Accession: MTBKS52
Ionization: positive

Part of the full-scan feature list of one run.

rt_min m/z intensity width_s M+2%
16.73 575.521 6.7e1 6 -
16.73 520.482 6.1e1 11 -
16.73 569.565 5.1e1 4 -
16.73 111.019 3.6e1 8 -
16.74 574.534 8.3e1 5 -
16.74 641.560 5.4e1 7 -
16.74 718.701 5.3e1 3 -
16.74 613.543 4.7e1 4 -
16.74 635.609 7.7e1 5 -
16.74 653.635 7.1e1 5 -
16.75 601.543 5.8e1 9 -
16.76 406.335 6.5e1 9 -
16.76 659.608 6.4e1 4 -
16.77 595.596 7.4e1 4 -
16.78 526.521 8.4e1 4 -
16.78 571.474 3.7e1 3 -
16.78 505.436 2.6e1 6 -
16.78 102.090 1.8e1 4 -
16.79 144.985 7.4e1 12 -
16.79 560.516 7.3e1 5 -
16.79 690.696 7.0e1 5 -
16.79 586.529 6.3e1 4 -
16.79 679.683 6.2e1 8 -
16.79 683.633 5.6e1 6 -
16.79 757.744 2.0e1 4 -
16.79 705.796 1.5e1 4 -
16.79 588.542 9.3e1 25 -
16.79 672.633 8.6e1 15 -
16.79 391.283 5.8e1 4 -
16.79 668.613 5.3e1 4 -
16.79 482.463 4.9e1 4 -
16.79 558.500 4.1e1 3 -
16.80 659.616 7.3e1 6 -
16.80 362.932 6.1e1 10 -
16.80 542.560 4.3e1 5 -
16.81 654.623 7.2e1 9 -
16.81 573.499 5.0e1 6 -
16.82 541.125 7.9e1 5 -
16.82 561.506 6.1e1 5 -
16.82 487.366 4.6e1 5 -
16.82 527.527 3.9e1 3 -
16.82 149.935 2.1e1 11 -
16.82 462.393 1.3e1 5 -
16.83 579.554 9.3e1 8 -
16.83 688.659 8.4e1 9 -
16.83 574.534 8.0e1 3 -
16.83 522.493 7.3e1 4 -
16.83 512.519 6.8e1 4 -
16.83 629.577 5.9e1 6 -
16.83 703.672 4.6e1 3 -
16.84 537.174 8.6e1 4 -
16.84 686.647 7.7e1 11 -
16.84 628.562 6.3e1 6 -
16.84 671.610 5.6e1 3 -
16.84 649.630 8.9e1 9 -
16.84 623.624 8.7e1 5 -
16.84 614.566 8.3e1 5 -
16.84 745.715 2.7e1 6 -
16.85 546.496 6.8e1 9 -
16.85 498.489 4.6e1 6 -
16.85 533.499 4.2e1 5 -
16.86 394.310 8.4e1 7 -
16.86 633.612 8.0e1 6 -
16.86 559.492 5.2e1 5 -
16.86 796.735 1.9e1 9 -
16.87 661.629 7.4e1 5 -
16.87 615.542 6.1e1 3 -
16.87 701.657 4.8e1 6 -
16.87 733.687 3.8e1 5 -
16.88 591.559 9.4e1 7 -
16.88 534.500 8.6e1 13 -
16.88 560.524 7.9e1 7 -
16.88 666.645 7.1e1 3 -
16.88 687.659 5.9e1 3 -
16.89 539.533 6.6e1 9 -
16.89 545.486 4.1e1 6 -
16.90 536.513 9.6e1 8 -
16.90 619.584 9.3e1 5 -
16.90 520.489 6.3e1 7 -
16.90 537.511 5.8e1 7 -
16.90 494.473 5.0e1 4 -
16.90 702.677 8.0e1 8 -
16.90 690.670 7.9e1 9 -
16.90 553.547 7.9e1 6 -
16.90 586.529 6.8e1 3 -
16.90 147.932 2.5e1 17 -
16.91 526.533 8.8e1 9 -
16.91 642.595 8.0e1 9 -
16.91 657.596 7.2e1 5 -
16.91 645.606 7.1e1 7 -
16.91 655.583 5.9e1 4 -
16.91 729.656 3.9e1 4 -
16.91 136.024 3.1e1 4 -
16.91 170.099 1.9e1 4 -
16.92 591.550 8.8e1 3 -
16.92 510.489 8.1e1 5 -
16.92 682.591 4.3e1 4 -
16.92 129.991 3.3e1 5 -
16.93 673.633 6.8e1 3 -
16.93 677.649 6.6e1 4 -
